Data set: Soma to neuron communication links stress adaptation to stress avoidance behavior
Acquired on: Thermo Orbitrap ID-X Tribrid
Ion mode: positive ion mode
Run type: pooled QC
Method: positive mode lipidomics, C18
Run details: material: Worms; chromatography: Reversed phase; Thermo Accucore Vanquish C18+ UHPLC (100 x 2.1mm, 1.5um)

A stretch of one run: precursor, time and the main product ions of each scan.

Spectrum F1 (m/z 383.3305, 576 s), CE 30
260.2198 [237] | 283.8364 [224] | 307.3100 [230] | 338.7164 [235] | 383.3307 [999].

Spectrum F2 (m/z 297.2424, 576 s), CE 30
50.9549 [963] | 59.0854 [949] | 82.3454 [999] | 115.7068 [927] | 135.8266 [917].

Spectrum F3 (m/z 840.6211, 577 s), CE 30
100.6994 [29] | 184.0731 [999] | 770.6074 [29] | 782.5673 [46].

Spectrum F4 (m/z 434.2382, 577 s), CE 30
57.0088 [880] | 58.3521 [892] | 59.6358 [863] | 104.4831 [910] | 122.7319 [950] | 247.8292 [999] | 353.8392 [898].

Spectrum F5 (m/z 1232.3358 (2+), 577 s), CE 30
172.6723 [196] | 184.0737 [420] | 219.2188 [188] | 349.0794 [181] | 524.3063 [212] | 622.5497 [181] | 645.4884 [999] | 646.4916 [644] | 661.3220 [180] | 769.4793 [589] | 770.4772 [281] | 794.5808 [180] | 828.5542 [496] | 829.5516 [352] | 830.5671 [206] | 1135.5131 [183] | 2208.8428 [190].

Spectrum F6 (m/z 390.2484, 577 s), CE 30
70.9744 [164] | 71.0852 [175] | 149.0232 [999] | 310.7692 [186] | 346.9053 [150].

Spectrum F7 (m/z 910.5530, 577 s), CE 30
146.9818 [551] | 184.0739 [410] | 645.4863 [999] | 769.4847 [557] | 828.5511 [513].

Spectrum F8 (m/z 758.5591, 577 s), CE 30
184.0740 [696] | 521.2810 [414] | 570.5434 [415] | 571.5511 [999] | 619.5301 [532].

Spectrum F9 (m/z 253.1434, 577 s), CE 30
50.4229 [913] | 60.0354 [811] | 71.5228 [828] | 76.4346 [868] | 151.9249 [999].

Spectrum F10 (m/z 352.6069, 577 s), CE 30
64.2653 [881] | 80.8932 [999].

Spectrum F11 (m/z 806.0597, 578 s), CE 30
86.0963 [32] | 184.0732 [999].

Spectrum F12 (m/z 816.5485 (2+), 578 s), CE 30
184.0728 [225] | 217.7913 [37] | 238.1234 [37] | 279.5402 [36] | 526.3340 [38] | 531.6252 [43] | 611.5021 [177] | 633.4844 [999] | 634.4842 [107] | 644.0312 [38] | 645.4844 [88] | 757.4760 [471] | 758.4910 [48] | 816.5524 [475] | 1414.0153 [44].

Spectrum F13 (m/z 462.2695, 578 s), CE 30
57.5683 [999] | 93.4312 [833] | 162.4244 [902] | 261.0649 [931].

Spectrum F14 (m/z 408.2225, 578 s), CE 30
156.8800 [926] | 173.8372 [989] | 195.1223 [999] | 346.0902 [805].

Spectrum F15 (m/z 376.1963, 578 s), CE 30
69.0497 [866] | 97.0649 [819] | 224.1212 [999] | 281.6912 [830] | 291.1111 [928].

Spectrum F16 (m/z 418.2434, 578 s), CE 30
50.3902 [873] | 55.8347 [871] | 69.9178 [895] | 75.7781 [765] | 128.9202 [857] | 153.7159 [842] | 171.0529 [999].

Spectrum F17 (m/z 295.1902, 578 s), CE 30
76.6730 [926] | 92.4372 [999] | 95.3430 [919] | 150.7134 [820].

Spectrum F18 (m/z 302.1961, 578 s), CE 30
167.8013 [999].

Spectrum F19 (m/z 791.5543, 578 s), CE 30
95.0857 [105] | 184.0731 [999] | 502.3388 [108] | 575.5015 [174].

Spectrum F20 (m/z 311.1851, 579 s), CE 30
54.7959 [937] | 124.2100 [919] | 195.4803 [890] | 196.7799 [890] | 239.6443 [999] | 253.7237 [947].

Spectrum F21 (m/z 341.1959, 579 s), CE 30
64.8048 [999] | 129.4546 [930] | 162.2207 [934].

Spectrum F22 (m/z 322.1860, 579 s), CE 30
89.9660 [999] | 118.0569 [977] | 133.9571 [877] | 227.1473 [890].

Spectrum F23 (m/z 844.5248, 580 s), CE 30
162.9559 [999] | 184.0734 [901] | 226.8955 [462] | 241.1975 [480] | 785.4589 [855].

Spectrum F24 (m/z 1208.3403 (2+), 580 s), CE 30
184.0737 [999] | 502.3279 [283] | 504.3467 [304] | 570.7389 [210] | 607.6797 [249] | 621.4890 [353] | 625.0865 [233] | 828.5419 [327].

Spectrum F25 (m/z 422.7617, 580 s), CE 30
58.5404 [663] | 361.2832 [726] | 389.5511 [999].

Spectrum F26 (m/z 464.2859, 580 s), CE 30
110.9184 [999].

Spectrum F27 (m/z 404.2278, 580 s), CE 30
51.1283 [837] | 66.0517 [749] | 85.2605 [915] | 114.3448 [836] | 119.0240 [999].

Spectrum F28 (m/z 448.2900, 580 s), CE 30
85.3568 [999] | 115.1545 [779].

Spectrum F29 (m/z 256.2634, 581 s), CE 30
50.6201 [185] | 256.2622 [999].

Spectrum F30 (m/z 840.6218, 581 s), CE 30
125.0959 [103] | 184.0727 [999] | 185.0762 [140] | 261.0359 [106] | 294.7687 [88] | 482.1315 [108] | 492.8604 [106] | 560.2956 [104] | 561.4910 [148] | 784.5803 [124].

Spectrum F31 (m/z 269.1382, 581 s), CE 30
65.2609 [809] | 66.6791 [805] | 95.2094 [829] | 105.5173 [821] | 151.1224 [832] | 169.6938 [999] | 218.6676 [756].

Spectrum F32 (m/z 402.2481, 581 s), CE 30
89.5431 [872] | 92.0261 [999] | 297.4162 [761].

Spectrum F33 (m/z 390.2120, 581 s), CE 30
58.4244 [143] | 71.0856 [160] | 122.6257 [118] | 149.0231 [999] | 281.0381 [122].

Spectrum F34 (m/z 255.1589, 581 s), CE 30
59.7586 [999] | 176.3031 [880] | 180.8652 [870].

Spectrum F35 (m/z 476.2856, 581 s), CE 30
58.8345 [884] | 102.9076 [836] | 141.2203 [972] | 197.0990 [933] | 277.5372 [999].

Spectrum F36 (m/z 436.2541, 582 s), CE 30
63.4675 [529] | 133.4684 [516] | 149.0236 [999].

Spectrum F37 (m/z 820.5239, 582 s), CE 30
86.0963 [61] | 162.9565 [30] | 184.0732 [999] | 740.9360 [22].

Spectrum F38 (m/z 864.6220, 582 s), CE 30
126.0759 [25] | 184.0730 [999] | 439.8425 [26] | 806.5685 [41].

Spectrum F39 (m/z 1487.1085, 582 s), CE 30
184.0732 [999] | 744.5529 [92].

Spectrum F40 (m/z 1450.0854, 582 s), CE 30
184.0731 [999] | 185.0765 [54] | 706.5326 [46] | 744.5582 [23] | 745.5629 [29].

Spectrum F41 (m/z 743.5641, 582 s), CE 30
86.0962 [28] | 184.0732 [999].

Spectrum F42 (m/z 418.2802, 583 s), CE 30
88.1116 [927] | 96.0295 [810] | 99.5795 [895] | 101.0008 [872] | 146.5105 [999] | 152.4672 [924] | 235.6003 [953] | 257.4505 [807].

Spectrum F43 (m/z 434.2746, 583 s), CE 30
55.8861 [824] | 100.9962 [801] | 154.4319 [896] | 166.6837 [999] | 245.3181 [814].

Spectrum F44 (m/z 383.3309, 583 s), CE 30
54.7047 [182] | 60.2225 [190] | 88.1534 [191] | 98.2431 [214] | 109.1004 [305] | 200.5062 [179] | 224.0677 [229] | 234.6165 [192] | 383.3309 [999].

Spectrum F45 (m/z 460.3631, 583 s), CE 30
67.0692 [785] | 94.0093 [941] | 106.0110 [911] | 159.0654 [907] | 322.6954 [999] | 455.4275 [992].

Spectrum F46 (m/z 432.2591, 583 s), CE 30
88.1120 [999] | 89.8680 [559] | 99.0441 [594] | 126.0077 [566].

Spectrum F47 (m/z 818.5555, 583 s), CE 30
86.0963 [194] | 127.0811 [49] | 146.9814 [611] | 184.0730 [999] | 197.8876 [48] | 391.4671 [55] | 602.5223 [69] | 612.5029 [94] | 613.5078 [145] | 634.4900 [210] | 635.4921 [524] | 649.5212 [337] | 759.4862 [290] | 818.5571 [159].

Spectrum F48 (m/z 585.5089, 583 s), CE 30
113.0596 [999] | 314.2946 [933] | 345.7737 [909].

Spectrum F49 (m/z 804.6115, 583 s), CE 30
86.0962 [274] | 95.0854 [28] | 109.1012 [29] | 121.1003 [29] | 135.1171 [25] | 146.9816 [999] | 184.0732 [361] | 185.0763 [41] | 465.2383 [43] | 599.5043 [269] | 600.5084 [37] | 621.4850 [973] | 622.4896 [174] | 745.4761 [331] | 746.4874 [62].

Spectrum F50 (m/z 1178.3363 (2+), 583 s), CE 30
184.0729 [999] | 225.7029 [175] | 238.9637 [169] | 243.8812 [180] | 272.5720 [201] | 602.8513 [214] | 1386.8528 [227].

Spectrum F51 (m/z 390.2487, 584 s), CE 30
69.0272 [124] | 71.0855 [187] | 81.9494 [116] | 149.0231 [999].

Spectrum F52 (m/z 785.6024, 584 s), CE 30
86.0962 [63] | 124.9997 [22] | 184.0731 [999] | 185.0766 [361] | 186.0777 [242] | 187.0811 [25] | 570.5458 [72].

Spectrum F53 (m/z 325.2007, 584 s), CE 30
53.4587 [599] | 53.8777 [646] | 54.4866 [655] | 55.4642 [684] | 95.5681 [650] | 123.0803 [999] | 123.8008 [717] | 176.2705 [768] | 178.9588 [804].

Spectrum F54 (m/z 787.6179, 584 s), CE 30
83.0321 [84] | 86.0965 [102] | 184.0732 [426] | 185.0775 [109] | 346.3384 [77] | 570.5453 [999] | 571.5492 [140] | 607.7682 [84].

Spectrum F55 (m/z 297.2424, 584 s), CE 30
58.2208 [884] | 59.6950 [900] | 73.7072 [863] | 78.3760 [925] | 128.5596 [999] | 166.7212 [966].

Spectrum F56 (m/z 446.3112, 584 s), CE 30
88.1121 [999] | 93.0180 [595] | 111.9798 [591] | 237.1638 [501].

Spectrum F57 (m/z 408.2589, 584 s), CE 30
60.6106 [869] | 89.3456 [999] | 98.1668 [829] | 103.8237 [871] | 108.5942 [814] | 316.3669 [851].

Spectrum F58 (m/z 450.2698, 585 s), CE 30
57.0708 [739] | 57.9082 [825] | 88.0430 [753] | 88.1118 [999] | 124.1188 [810] | 134.8730 [719] | 193.0108 [818] | 262.1010 [707].

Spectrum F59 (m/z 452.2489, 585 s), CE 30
72.5281 [889] | 89.0600 [999] | 137.6809 [989] | 254.4243 [985].

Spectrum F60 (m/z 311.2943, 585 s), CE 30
64.9144 [869] | 70.0061 [799] | 133.9062 [999] | 153.8322 [927].

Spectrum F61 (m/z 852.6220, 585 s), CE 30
184.0731 [999] | 794.5740 [71].

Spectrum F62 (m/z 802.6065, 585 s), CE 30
184.0732 [999] | 263.9984 [27] | 496.1365 [22] | 575.9298 [23] | 670.2855 [20] | 744.5557 [60].

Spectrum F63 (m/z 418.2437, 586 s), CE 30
62.5161 [800] | 81.7481 [772] | 88.1120 [999] | 113.4264 [780] | 115.5070 [734].

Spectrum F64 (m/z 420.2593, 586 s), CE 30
110.1014 [999] | 164.6200 [979].

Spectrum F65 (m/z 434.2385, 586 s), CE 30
88.1122 [999] | 92.8120 [615] | 157.6965 [540] | 194.3132 [618] | 220.7758 [676] | 230.0388 [549] | 246.3413 [700].

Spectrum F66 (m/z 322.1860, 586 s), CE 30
122.3753 [999] | 259.8215 [898].

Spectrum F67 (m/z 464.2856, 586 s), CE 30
66.6270 [748] | 67.9707 [999] | 68.7344 [835] | 89.1299 [781].

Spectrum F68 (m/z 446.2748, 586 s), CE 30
74.1245 [858] | 138.2225 [947] | 142.5067 [941] | 142.7030 [874] | 340.1113 [910] | 342.4624 [999] | 383.1375 [890].

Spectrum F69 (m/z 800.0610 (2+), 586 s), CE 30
184.0733 [999] | 186.0785 [98] | 268.2304 [96] | 601.5200 [103].

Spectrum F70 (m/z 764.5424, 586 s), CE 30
129.0560 [116] | 182.0361 [99] | 184.0740 [463] | 188.9273 [94] | 195.0022 [999] | 388.4491 [104] | 447.9933 [103] | 518.2179 [110] | 525.6375 [105] | 564.8059 [105] | 623.5024 [293].

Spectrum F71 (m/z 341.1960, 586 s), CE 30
57.5550 [892] | 60.4986 [818] | 72.4691 [974] | 78.4154 [999] | 89.1534 [859] | 207.0695 [948].

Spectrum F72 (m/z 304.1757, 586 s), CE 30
51.2987 [946] | 69.0120 [978] | 71.6620 [999].

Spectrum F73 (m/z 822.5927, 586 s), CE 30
86.0962 [56] | 124.9998 [29] | 127.0292 [27] | 184.0731 [999] | 185.0766 [185] | 186.0784 [64] | 198.9845 [26].

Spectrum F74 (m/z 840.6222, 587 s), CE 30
184.0731 [999] | 782.5744 [51].
